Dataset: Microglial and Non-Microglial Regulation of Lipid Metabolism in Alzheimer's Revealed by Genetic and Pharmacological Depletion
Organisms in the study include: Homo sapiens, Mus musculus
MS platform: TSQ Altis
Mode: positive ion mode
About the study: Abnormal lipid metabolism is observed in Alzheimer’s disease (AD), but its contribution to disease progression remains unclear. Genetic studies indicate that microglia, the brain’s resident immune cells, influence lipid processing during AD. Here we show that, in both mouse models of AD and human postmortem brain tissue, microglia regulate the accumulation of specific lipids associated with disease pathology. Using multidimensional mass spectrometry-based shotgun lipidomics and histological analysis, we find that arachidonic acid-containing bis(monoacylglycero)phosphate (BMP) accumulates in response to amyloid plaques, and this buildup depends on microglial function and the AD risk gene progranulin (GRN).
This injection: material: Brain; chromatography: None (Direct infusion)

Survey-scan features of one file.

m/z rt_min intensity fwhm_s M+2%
934.3 0.29 3.6e5 35 -
773.7 0.29 3.5e5 4 -
649.3 0.30 7.2e5 16 -
527.0 0.30 6.1e5 4 -
513.2 0.30 5.9e5 14 -
558.9 0.30 5.1e5 7 -
643.1 0.30 4.7e5 7 -
672.6 0.30 4.7e5 10 -
758.8 0.30 4.5e5 4 -
515.9 0.30 4.1e5 5 -
748.9 0.31 9.0e5 3 -
541.1 0.31 5.6e5 12 -
541.7 0.31 4.3e5 10 -
628.4 0.31 4.0e5 7 -
916.3 0.31 3.7e5 18 -
861.3 0.31 3.4e5 12 -
956.7 0.31 3.4e5 10 -
553.5 0.32 7.8e5 5 -
924.6 0.32 6.9e5 4 -
836.5 0.32 4.7e5 14 -
777.9 0.32 4.7e5 3 -
922.8 0.32 4.6e5 11 -
673.9 0.32 4.2e5 7 -
933.6 0.32 4.0e5 21 -
624.6 0.32 3.6e5 14 -
715.9 0.32 3.6e5 10 -
800.5 0.33 1.5e6 2 -
838.7 0.33 5.8e5 7 -
809.0 0.33 4.0e5 8 -
995.3 0.33 3.6e5 12 -
886.7 0.33 3.6e5 4 -
885.6 0.33 3.5e5 13 -
571.7 0.33 3.3e5 7 -
602.8 0.33 4.8e5 10 -
704.5 0.33 4.6e5 39 -
563.8 0.33 4.3e5 8 -
623.5 0.33 4.2e5 24 -
942.5 0.33 3.8e5 31 -
874.4 0.33 3.5e5 23 -
975.0 0.33 3.4e5 7 -
